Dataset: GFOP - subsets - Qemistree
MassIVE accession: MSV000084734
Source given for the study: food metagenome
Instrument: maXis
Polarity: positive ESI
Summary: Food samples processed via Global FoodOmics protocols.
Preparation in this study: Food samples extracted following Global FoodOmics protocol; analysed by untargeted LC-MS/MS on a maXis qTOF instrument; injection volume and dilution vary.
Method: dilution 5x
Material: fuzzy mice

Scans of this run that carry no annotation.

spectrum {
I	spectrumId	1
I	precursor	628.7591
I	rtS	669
MZ,Intensity
80.9478,41
389.2491,43
438.2802,32
447.2979,37
505.3339,45
628.7573,999
}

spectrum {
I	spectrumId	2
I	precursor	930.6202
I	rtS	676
MZ,Intensity
81.0325,37
99.0763,31
190.9042,34
200.1220,36
287.1772,32
475.2862,30
649.4059,37
707.4571,54
765.5018,32
823.5503,31
928.1384,50
928.6403,39
930.6182,999
}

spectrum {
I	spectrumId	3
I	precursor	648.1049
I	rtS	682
MZ,Intensity
380.2347,34
389.2496,47
621.4171,35
648.1065,999
}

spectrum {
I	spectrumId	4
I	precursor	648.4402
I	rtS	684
MZ,Intensity
175.1329,26
186.1270,25
322.1998,21
380.2523,37
409.2638,32
438.2878,24
467.3125,33
505.3284,24
563.3678,23
621.4092,24
648.4417,999
}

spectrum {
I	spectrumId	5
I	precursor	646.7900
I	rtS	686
MZ,Intensity
140.9002,606
190.9002,802
331.2086,629
389.2540,999
409.7672,669
438.2934,865
447.3055,763
496.3091,614
496.3424,621
505.3358,614
525.3510,920
563.3776,959
621.4050,991
632.1007,661
632.4777,661
}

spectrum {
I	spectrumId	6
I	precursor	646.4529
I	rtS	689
MZ,Intensity
365.2237,769
380.2414,683
389.2535,604
409.2588,841
448.2967,597
505.3311,812
539.3473,647
563.3882,676
564.3804,618
632.0795,999
}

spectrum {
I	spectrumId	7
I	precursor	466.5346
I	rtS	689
MZ,Intensity
204.9813,52
466.5369,999
}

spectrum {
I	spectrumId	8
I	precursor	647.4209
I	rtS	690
MZ,Intensity
475.2815,115
632.0845,118
632.4202,109
647.4233,999
}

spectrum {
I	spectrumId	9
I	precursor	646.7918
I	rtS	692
MZ,Intensity
132.9888,713
226.9534,767
247.2520,999
467.8120,643
}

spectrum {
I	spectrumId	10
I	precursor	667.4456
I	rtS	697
MZ,Intensity
90.9776,38
117.0919,34
226.9522,47
371.2365,32
380.2391,35
409.2743,43
496.3409,32
651.7604,35
667.4498,999
}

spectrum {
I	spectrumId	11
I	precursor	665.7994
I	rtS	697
MZ,Intensity
90.9798,550
158.9614,999
438.2931,603
452.2955,543
505.3313,697
621.4111,516
651.4262,530
}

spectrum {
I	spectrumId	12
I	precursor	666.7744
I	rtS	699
MZ,Intensity
117.0902,38
215.1411,36
394.2499,40
409.2627,48
417.2520,48
423.2624,58
438.2928,37
467.3128,60
475.2818,51
496.8302,38
591.3719,55
651.4443,80
651.7683,113
652.1020,92
666.7703,999
}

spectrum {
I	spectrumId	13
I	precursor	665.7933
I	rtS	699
MZ,Intensity
136.0615,647
157.1229,535
186.1216,563
409.2762,563
417.2352,570
505.3293,753
533.3323,542
621.4163,668
651.4343,767
651.7662,999
652.1046,851
663.4680,570
}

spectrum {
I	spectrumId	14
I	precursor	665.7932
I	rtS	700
MZ,Intensity
158.9629,517
365.2209,492
389.2455,467
390.2559,397
409.7696,517
417.2383,422
423.7628,457
438.2866,427
447.2892,708
475.2857,582
505.3411,618
533.3274,999
591.3791,497
651.4437,823
651.7671,843
}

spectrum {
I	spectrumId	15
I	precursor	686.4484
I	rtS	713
MZ,Intensity
158.9635,31
216.9271,22
409.2688,25
417.2455,40
452.2844,20
475.2893,40
481.3027,20
510.3280,20
670.7908,27
671.1197,37
671.4509,47
683.4404,26
686.4490,999
}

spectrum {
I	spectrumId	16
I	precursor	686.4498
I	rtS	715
MZ,Intensity
132.9877,27
423.2622,41
452.2726,25
475.2833,43
481.2930,36
533.3403,33
591.3887,26
670.7780,56
671.1181,85
671.4484,39
679.4599,27
683.4467,36
683.9505,35
686.4504,999
}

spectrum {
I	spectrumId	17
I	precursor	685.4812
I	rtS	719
MZ,Intensity
389.2560,500
417.2545,371
438.2945,656
475.2849,580
481.8060,399
506.3306,409
559.5130,999
670.7852,371
671.1149,504
671.4316,566
683.4440,428
}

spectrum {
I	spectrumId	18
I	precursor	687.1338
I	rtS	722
MZ,Intensity
190.9701,30
216.9247,29
409.2665,34
438.7912,31
447.2924,28
496.3293,31
685.4386,350
687.1349,999
}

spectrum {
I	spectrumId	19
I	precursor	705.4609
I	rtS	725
MZ,Intensity
158.9643,75
481.3024,96
533.3307,80
597.3883,77
686.8011,82
687.4638,62
690.1348,75
705.4642,999
}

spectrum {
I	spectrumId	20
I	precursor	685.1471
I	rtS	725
MZ,Intensity
216.9256,426
409.2664,372
438.2876,461
447.2865,381
683.4323,999
}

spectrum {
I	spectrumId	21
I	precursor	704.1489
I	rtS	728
MZ,Intensity
158.9687,274
203.0513,443
226.9513,496
394.2587,271
417.2486,366
423.2690,341
452.2890,359
475.2916,485
476.2900,419
481.7998,274
510.3259,405
533.3290,289
591.3674,278
649.4155,369
690.1348,278
690.4590,999
690.7957,661
}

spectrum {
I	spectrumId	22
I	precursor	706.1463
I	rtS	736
MZ,Intensity
158.9620,55
226.9548,40
568.8690,40
690.4650,51
706.1475,999
}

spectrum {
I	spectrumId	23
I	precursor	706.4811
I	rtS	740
MZ,Intensity
186.1248,34
226.9547,52
380.2526,40
496.3254,34
706.4824,999
}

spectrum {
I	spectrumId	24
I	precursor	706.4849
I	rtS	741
MZ,Intensity
158.9661,37
380.2434,38
409.2590,40
467.3063,35
706.4841,999
}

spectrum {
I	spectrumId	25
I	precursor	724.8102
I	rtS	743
MZ,Intensity
226.9522,61
423.2572,66
475.2858,61
533.3305,69
685.4357,131
686.4427,182
706.1458,75
709.8105,76
710.1405,177
724.8135,999
}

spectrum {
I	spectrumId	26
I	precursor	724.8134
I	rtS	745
MZ,Intensity
394.2496,55
414.2650,49
417.2382,46
423.2669,96
475.2849,54
481.3025,75
533.3310,50
685.4370,154
686.4431,64
706.1519,48
706.4819,56
709.4599,73
709.8201,53
710.1443,47
724.8104,999
}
